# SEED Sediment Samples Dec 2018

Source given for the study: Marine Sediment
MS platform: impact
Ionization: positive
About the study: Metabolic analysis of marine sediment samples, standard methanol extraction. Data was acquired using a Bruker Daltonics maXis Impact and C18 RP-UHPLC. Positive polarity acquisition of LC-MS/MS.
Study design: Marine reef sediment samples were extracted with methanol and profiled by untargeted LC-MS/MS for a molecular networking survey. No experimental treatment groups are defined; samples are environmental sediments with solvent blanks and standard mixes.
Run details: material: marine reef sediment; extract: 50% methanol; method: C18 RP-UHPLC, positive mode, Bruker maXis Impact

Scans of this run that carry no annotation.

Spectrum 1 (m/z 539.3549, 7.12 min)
{"peak_list": [[128.9556, 4], [200.9512, 11], [539.3558, 100]]}

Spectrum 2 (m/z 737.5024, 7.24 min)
{"peak_list": [[128.9516, 1], [158.9670, 1], [200.9508, 3], [226.9487, 2], [264.9270, 2], [737.5023, 100]]}

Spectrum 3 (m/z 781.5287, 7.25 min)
{"peak_list": [[200.9537, 5], [781.5272, 100]]}

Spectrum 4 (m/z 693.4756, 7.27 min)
{"peak_list": [[158.9642, 4], [216.9248, 3], [226.9534, 10], [691.3972, 3], [693.4764, 100]]}

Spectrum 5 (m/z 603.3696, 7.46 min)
{"peak_list": [[128.9540, 6], [200.9519, 9], [216.9220, 6], [262.9251, 5], [603.3719, 100]]}

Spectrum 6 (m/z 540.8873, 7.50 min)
{"peak_list": [[200.9505, 100]]}

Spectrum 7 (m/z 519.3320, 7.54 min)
{"peak_list": [[517.3765, 3], [519.3326, 100]]}

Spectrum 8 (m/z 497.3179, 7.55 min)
{"peak_list": [[90.9766, 3], [158.9652, 4], [226.9552, 3], [497.3190, 100]]}

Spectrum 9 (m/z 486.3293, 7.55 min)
{"peak_list": [[158.9602, 100], [226.9511, 93]]}

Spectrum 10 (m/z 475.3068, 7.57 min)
{"peak_list": [[89.0593, 2], [200.9491, 2], [428.9254, 2], [472.2953, 3], [473.3104, 2], [475.3051, 100]]}

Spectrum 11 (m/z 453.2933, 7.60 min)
{"peak_list": [[453.2919, 100], [453.7927, 56]]}

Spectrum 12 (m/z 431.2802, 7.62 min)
{"peak_list": [[90.9770, 12], [121.1019, 5], [158.9661, 16], [226.9549, 5], [311.2971, 4], [431.2788, 100]]}

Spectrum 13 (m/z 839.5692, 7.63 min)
{"peak_list": [[90.9783, 1], [158.9637, 1], [226.9514, 3], [839.5694, 100]]}

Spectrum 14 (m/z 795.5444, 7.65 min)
{"peak_list": [[795.5440, 100]]}

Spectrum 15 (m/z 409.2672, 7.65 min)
{"peak_list": [[409.2660, 100]]}

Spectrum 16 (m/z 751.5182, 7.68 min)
{"peak_list": [[751.5180, 100]]}

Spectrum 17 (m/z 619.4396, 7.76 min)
{"peak_list": [[331.9564, 1], [351.9620, 1], [393.9708, 2], [413.9777, 1], [415.9737, 1], [455.9888, 2], [457.9826, 1], [475.9947, 2], [477.9873, 4], [540.0078, 9], [541.0083, 1], [558.0155, 3], [619.4395, 100]]}

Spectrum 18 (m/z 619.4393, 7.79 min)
{"peak_list": [[125.9909, 2], [186.9642, 1], [267.9432, 1], [269.9377, 2], [287.9496, 1], [289.9427, 3], [290.9323, 2], [291.9388, 2], [292.9233, 1], [309.9499, 1], [311.9469, 2], [329.9605, 2], [331.9543, 6], [333.9504, 1], [336.9450, 1], [351.9616, 3], [352.9431, 2], [353.9579, 2], [373.9659, 1], [391.9755, 2], [393.9706, 10], [395.9670, 2], [411.9843, 1], [413.9785, 7], [415.9726, 7], [455.9862, 8], [457.9832, 3], [475.9947, 8], [477.9886, 18], [478.9926, 1], [494.0033, 1], [540.0066, 41], [541.0107, 4], [558.0165, 12], [559.0150, 1], [619.4395, 100]]}

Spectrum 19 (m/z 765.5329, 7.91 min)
{"peak_list": [[158.9647, 5], [218.9177, 4], [226.9528, 17], [360.8528, 3], [362.9278, 4], [765.5331, 100]]}

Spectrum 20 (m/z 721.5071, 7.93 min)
{"peak_list": [[90.9780, 3], [120.9879, 2], [158.9620, 3], [174.9546, 3], [200.9556, 2], [216.9253, 2], [226.9512, 2], [242.9400, 2], [310.9281, 3], [378.9187, 2], [721.5096, 100]]}

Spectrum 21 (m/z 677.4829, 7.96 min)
{"peak_list": [[158.9631, 11], [200.9528, 61], [216.9255, 10], [226.9476, 15], [307.2624, 5], [336.9223, 10], [393.2981, 5], [677.4844, 100]]}

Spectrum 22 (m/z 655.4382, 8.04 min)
{"peak_list": [[200.9532, 5], [226.9489, 3], [310.9269, 2], [655.4399, 100]]}

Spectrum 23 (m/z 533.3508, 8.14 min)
{"peak_list": [[128.9556, 4], [200.9525, 18], [531.3850, 8], [533.3488, 100]]}

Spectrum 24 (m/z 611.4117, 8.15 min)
{"peak_list": [[128.9512, 4], [158.9643, 4], [200.9525, 42], [216.9188, 4], [226.9483, 4], [331.1696, 4], [609.3365, 21], [611.4127, 100]]}

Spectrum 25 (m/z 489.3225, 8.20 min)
{"peak_list": [[90.9761, 3], [158.9624, 6], [216.9205, 3], [487.3546, 4], [489.3212, 100]]}

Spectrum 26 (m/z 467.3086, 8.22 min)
{"peak_list": [[90.9761, 4], [467.3099, 100]]}

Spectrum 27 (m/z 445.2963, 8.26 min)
{"peak_list": [[128.9549, 9], [445.2968, 100]]}

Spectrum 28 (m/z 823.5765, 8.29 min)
{"peak_list": [[158.9641, 1], [200.9502, 1], [216.9234, 1], [226.9502, 2], [823.5750, 100]]}

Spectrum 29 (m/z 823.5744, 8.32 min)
{"peak_list": [[226.9531, 7], [411.1860, 5], [823.5729, 100]]}

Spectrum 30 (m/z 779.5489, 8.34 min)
{"peak_list": [[90.9775, 1], [158.9644, 1], [174.9536, 1], [232.9132, 1], [310.9329, 1], [336.9335, 1], [368.8896, 1], [779.5497, 100]]}

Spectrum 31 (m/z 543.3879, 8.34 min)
{"peak_list": [[128.9529, 3], [158.9642, 4], [200.9524, 17], [216.9245, 3], [275.1085, 3], [540.3539, 5], [541.3611, 3], [541.5439, 3], [543.3885, 100]]}

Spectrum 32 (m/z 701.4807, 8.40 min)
{"peak_list": [[90.9769, 2], [158.9637, 3], [226.9519, 24], [362.9224, 3], [701.4793, 100]]}

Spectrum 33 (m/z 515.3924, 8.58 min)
{"peak_list": [[128.9541, 10], [184.8867, 5], [512.5001, 8], [515.3913, 100]]}

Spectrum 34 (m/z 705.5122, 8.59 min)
{"peak_list": [[90.9772, 2], [158.9641, 4], [226.9513, 11], [242.9425, 1], [644.0026, 1], [703.4586, 1], [705.5117, 100]]}

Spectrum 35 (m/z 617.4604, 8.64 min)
{"peak_list": [[125.9925, 1], [128.9527, 1], [158.9633, 1], [216.9228, 2], [218.9213, 1], [226.9526, 1], [269.9368, 1], [289.9400, 2], [290.9300, 1], [291.9414, 2], [327.9604, 1], [329.9579, 1], [331.9586, 3], [332.9540, 1], [333.9549, 1], [349.9638, 1], [351.9604, 2], [353.9642, 1], [373.9597, 1], [391.9810, 1], [393.9728, 5], [395.9660, 1], [398.9667, 1], [413.9795, 2], [415.9753, 4], [455.9924, 6], [457.9802, 2], [462.8907, 1], [475.9952, 5], [477.9899, 10], [538.0202, 1], [540.0074, 24], [541.0056, 1], [558.0141, 9], [617.4606, 100]]}

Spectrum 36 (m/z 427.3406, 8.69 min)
{"peak_list": [[90.9764, 29], [158.9641, 12], [184.8866, 6], [226.9500, 8], [425.2862, 5], [427.3419, 100]]}

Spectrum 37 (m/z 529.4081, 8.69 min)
{"peak_list": [[158.9617, 2], [200.9503, 7], [226.9492, 3], [258.9126, 2], [527.3851, 2], [529.4104, 100]]}

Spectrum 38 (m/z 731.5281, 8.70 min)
{"peak_list": [[140.0701, 5], [158.9651, 4], [200.9532, 11], [216.9281, 5], [226.9512, 16], [728.4987, 11], [729.5070, 27], [731.5321, 100]]}

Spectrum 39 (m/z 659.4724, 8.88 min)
{"peak_list": [[128.9513, 4], [200.9526, 7], [216.9221, 11], [226.9510, 7], [252.8806, 4], [320.8626, 18], [388.8541, 8], [659.4711, 100]]}

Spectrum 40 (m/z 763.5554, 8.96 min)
{"peak_list": [[158.9627, 2], [200.9500, 3], [216.9248, 4], [218.9226, 2], [226.8752, 1], [226.9508, 8], [352.9127, 2], [420.8869, 2], [421.9047, 1], [488.8952, 1], [763.5546, 100]]}
